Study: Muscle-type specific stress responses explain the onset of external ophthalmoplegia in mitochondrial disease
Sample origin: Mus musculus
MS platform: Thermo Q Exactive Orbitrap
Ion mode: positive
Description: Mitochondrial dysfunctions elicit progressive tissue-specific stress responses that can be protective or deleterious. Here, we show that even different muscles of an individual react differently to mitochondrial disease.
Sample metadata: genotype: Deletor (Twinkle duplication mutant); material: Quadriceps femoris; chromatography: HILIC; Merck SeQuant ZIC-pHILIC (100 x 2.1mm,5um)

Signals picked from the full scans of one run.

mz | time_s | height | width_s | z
325.216 | 113 | 3.3e5 | 9 | -
303.232 | 113 | 3.2e5 | 8 | -
245.226 | 113 | 3.2e5 | 11 | -
365.267 | 113 | 2.1e5 | 9 | -
531.270 | 113 | 1.6e5 | 8 | -
675.676 | 114 | 2.7e6 | 12 | 1
310.311 | 114 | 2.1e6 | 17 | 1
313.274 | 114 | 1.4e6 | 14 | 1
301.212 | 114 | 1.2e6 | 9 | 1
285.243 | 114 | 9.9e5 | 13 | -
359.316 | 114 | 8.6e5 | 16 | -
383.215 | 114 | 8.3e5 | 15 | 1
283.263 | 114 | 7.2e5 | 15 | -
334.311 | 114 | 6.7e5 | 17 | -
330.300 | 114 | 6.1e5 | 17 | -
438.379 | 114 | 5.1e5 | 16 | -
469.177 | 114 | 4.1e5 | 9 | -
449.186 | 114 | 3.4e5 | 12 | -
375.248 | 114 | 3.2e5 | 17 | -
526.432 | 114 | 3.2e5 | 13 | -
295.263 | 114 | 3.1e5 | 12 | -
366.373 | 114 | 3.1e5 | 12 | -
341.269 | 114 | 3.1e5 | 12 | -
349.236 | 114 | 3.0e5 | 9 | -
328.285 | 114 | 2.9e5 | 8 | -
385.230 | 114 | 2.5e5 | 12 | -
405.223 | 114 | 2.0e5 | 9 | -
454.292 | 115 | 2.7e6 | 15 | 1
353.266 | 115 | 2.6e6 | 15 | 1
381.298 | 115 | 2.1e6 | 16 | 1
434.291 | 115 | 1.9e6 | 14 | -
352.321 | 115 | 1.9e6 | 14 | 1
279.232 | 115 | 1.8e6 | 14 | 1
348.311 | 115 | 1.8e6 | 14 | 1
430.244 | 115 | 1.4e6 | 15 | 1
416.228 | 115 | 1.3e6 | 12 | 1
263.237 | 115 | 1.2e6 | 13 | -
376.342 | 115 | 1.1e6 | 14 | 1
311.258 | 115 | 1.1e6 | 14 | 1
319.225 | 115 | 9.5e5 | 10 | -
390.312 | 115 | 9.3e5 | 15 | -
317.208 | 115 | 8.9e5 | 9 | -
327.253 | 115 | 7.3e5 | 12 | -
599.391 | 115 | 7.0e5 | 12 | -
403.280 | 115 | 6.4e5 | 19 | -
395.277 | 115 | 6.4e5 | 16 | -
344.280 | 115 | 5.9e5 | 15 | -
462.342 | 115 | 5.6e5 | 9 | -
323.258 | 115 | 5.5e5 | 13 | -
636.593 | 115 | 5.4e5 | 11 | 1
376.319 | 115 | 4.8e5 | 21 | -
394.353 | 115 | 4.7e5 | 14 | -
302.269 | 115 | 4.7e5 | 13 | -
346.295 | 115 | 4.4e5 | 12 | -
381.202 | 115 | 4.2e5 | 7 | -
392.311 | 115 | 4.1e5 | 15 | -
585.375 | 115 | 4.0e5 | 11 | -
331.248 | 115 | 3.9e5 | 9 | -
482.406 | 115 | 3.8e5 | 15 | -
425.288 | 115 | 3.7e5 | 13 | -
225.222 | 115 | 3.6e5 | 8 | -
329.211 | 115 | 3.5e5 | 10 | -
440.249 | 115 | 3.3e5 | 16 | -
412.295 | 115 | 3.2e5 | 8 | -
420.332 | 115 | 3.2e5 | 9 | -
450.379 | 115 | 3.2e5 | 12 | -
350.327 | 115 | 3.1e5 | 11 | -
449.287 | 115 | 3.0e5 | 11 | -
325.274 | 115 | 2.9e5 | 9 | -
455.334 | 115 | 2.9e5 | 12 | -
341.205 | 115 | 2.7e5 | 8 | -
647.645 | 115 | 2.6e5 | 6 | -
408.280 | 115 | 2.5e5 | 11 | -
385.249 | 115 | 2.4e5 | 8 | -
57.070 | 115 | 2.3e5 | 8 | -
372.348 | 115 | 2.3e5 | 14 | -
446.348 | 115 | 2.2e5 | 8 | -
570.458 | 115 | 2.2e5 | 11 | -
360.311 | 115 | 2.1e5 | 8 | -
451.303 | 115 | 2.1e5 | 7 | -
57.069 | 115 | 1.8e5 | 11 | -
335.220 | 116 | 2.7e6 | 13 | 1
288.254 | 116 | 2.2e6 | 15 | 1
331.284 | 116 | 1.7e6 | 14 | -
253.216 | 116 | 1.4e6 | 14 | -
314.269 | 116 | 1.4e6 | 14 | -
337.235 | 116 | 1.4e6 | 13 | -
277.216 | 116 | 1.3e6 | 13 | -
307.227 | 116 | 1.2e6 | 17 | 1
311.222 | 116 | 1.2e6 | 13 | 1
323.222 | 116 | 1.1e6 | 15 | 1
459.247 | 116 | 1.1e6 | 16 | 1
315.253 | 116 | 9.9e5 | 10 | -
309.242 | 116 | 8.8e5 | 14 | -
329.269 | 116 | 7.9e5 | 12 | -
339.155 | 116 | 7.6e5 | 8 | -
345.237 | 116 | 7.3e5 | 12 | -
339.251 | 116 | 6.6e5 | 12 | -
316.248 | 116 | 6.2e5 | 13 | -
299.222 | 116 | 6.2e5 | 13 | -
356.372 | 116 | 6.0e5 | 15 | -
358.295 | 116 | 5.8e5 | 13 | -
386.197 | 116 | 5.5e5 | 16 | -
355.284 | 116 | 5.4e5 | 14 | -
315.191 | 116 | 5.2e5 | 7 | -
292.227 | 116 | 5.1e5 | 13 | -
390.322 | 116 | 4.8e5 | 9 | -
332.280 | 116 | 4.6e5 | 10 | -
331.189 | 116 | 4.1e5 | 13 | -
306.243 | 116 | 4.0e5 | 14 | -
325.201 | 116 | 3.9e5 | 17 | -
352.306 | 116 | 3.8e5 | 8 | -
423.137 | 116 | 3.8e5 | 8 | -
396.332 | 116 | 3.6e5 | 14 | -
373.295 | 116 | 3.4e5 | 14 | -
235.206 | 116 | 3.4e5 | 9 | -
355.183 | 116 | 3.3e5 | 8 | -
440.359 | 116 | 3.0e5 | 8 | -
265.216 | 116 | 2.9e5 | 10 | -
364.248 | 116 | 2.5e5 | 6 | -
340.248 | 116 | 2.3e5 | 9 | -
159.077 | 116 | 2.1e5 | 12 | -
324.290 | 116 | 2.1e5 | 7 | -
285.206 | 117 | 2.1e6 | 10 | 1
267.196 | 117 | 1.8e6 | 13 | -
309.206 | 117 | 1.4e6 | 14 | -
307.188 | 117 | 1.4e6 | 12 | -
315.196 | 117 | 8.1e5 | 17 | -
325.237 | 117 | 6.7e5 | 16 | -
303.196 | 117 | 6.6e5 | 20 | -
257.211 | 117 | 6.5e5 | 13 | -
379.147 | 117 | 6.1e5 | 12 | -
246.153 | 117 | 4.9e5 | 8 | -
358.259 | 117 | 4.8e5 | 17 | -
267.232 | 117 | 4.8e5 | 13 | -
299.186 | 117 | 4.0e5 | 9 | -
372.274 | 117 | 3.8e5 | 14 | -
343.248 | 117 | 3.8e5 | 17 | -
360.275 | 117 | 3.8e5 | 15 | -
345.263 | 117 | 3.7e5 | 12 | -
423.275 | 117 | 3.6e5 | 17 | -
255.232 | 117 | 3.4e5 | 16 | -
317.174 | 117 | 3.3e5 | 9 | -
305.211 | 117 | 3.3e5 | 13 | -
362.759 | 117 | 3.2e5 | 9 | -
507.120 | 117 | 3.0e5 | 9 | -
319.190 | 117 | 3.0e5 | 7 | -
341.232 | 117 | 2.9e5 | 9 | -
619.614 | 117 | 2.9e5 | 7 | -
337.274 | 117 | 2.6e5 | 13 | -
312.253 | 117 | 2.5e5 | 8 | -
345.205 | 117 | 2.3e5 | 5 | -
302.233 | 118 | 1.7e6 | 13 | -
243.196 | 118 | 9.2e5 | 10 | -
295.190 | 118 | 7.2e5 | 15 | -
271.190 | 118 | 6.6e5 | 14 | -
317.269 | 118 | 3.9e5 | 12 | -
374.303 | 118 | 3.4e5 | 15 | -
399.395 | 118 | 3.3e5 | 12 | -
311.185 | 118 | 3.0e5 | 10 | -
263.201 | 118 | 2.7e5 | 9 | -
349.199 | 118 | 2.3e5 | 9 | -
282.279 | 120 | 2.3e6 | 21 | 1
280.264 | 120 | 1.2e6 | 20 | -
269.211 | 120 | 1.2e6 | 13 | -
296.259 | 120 | 1.0e6 | 16 | -
308.222 | 120 | 9.7e5 | 13 | -
289.180 | 120 | 9.1e5 | 17 | -
344.243 | 120 | 8.6e5 | 13 | -
257.175 | 120 | 8.5e5 | 13 | -
328.248 | 120 | 7.2e5 | 15 | -
418.280 | 120 | 7.0e5 | 17 | -
298.274 | 120 | 6.8e5 | 15 | -
281.211 | 120 | 6.6e5 | 15 | -
237.112 | 120 | 6.5e5 | 34 | -
321.206 | 120 | 6.4e5 | 16 | -
333.204 | 120 | 6.1e5 | 15 | -
283.227 | 120 | 6.1e5 | 15 | -
219.174 | 120 | 5.3e5 | 30 | -
251.201 | 120 | 5.2e5 | 14 | -
346.259 | 120 | 5.0e5 | 9 | -
277.179 | 120 | 4.5e5 | 13 | -
287.222 | 120 | 4.3e5 | 7 | -
310.238 | 120 | 3.9e5 | 12 | -
357.170 | 120 | 3.9e5 | 10 | -
113.060 | 120 | 3.7e5 | 22 | -
293.173 | 120 | 3.6e5 | 19 | -
320.257 | 120 | 3.6e5 | 14 | -
351.253 | 120 | 3.6e5 | 10 | -
329.005 | 120 | 3.0e5 | 10 | -
119.049 | 120 | 2.9e5 | 9 | -
332.243 | 120 | 2.7e5 | 6 | -
459.231 | 120 | 2.5e5 | 16 | -
322.237 | 121 | 1.5e6 | 16 | 1
329.280 | 121 | 1.1e6 | 15 | -
253.180 | 121 | 7.5e5 | 15 | -
229.180 | 121 | 7.1e5 | 9 | -
294.243 | 121 | 5.9e5 | 19 | -
304.212 | 121 | 5.7e5 | 14 | -
288.217 | 121 | 5.5e5 | 16 | -
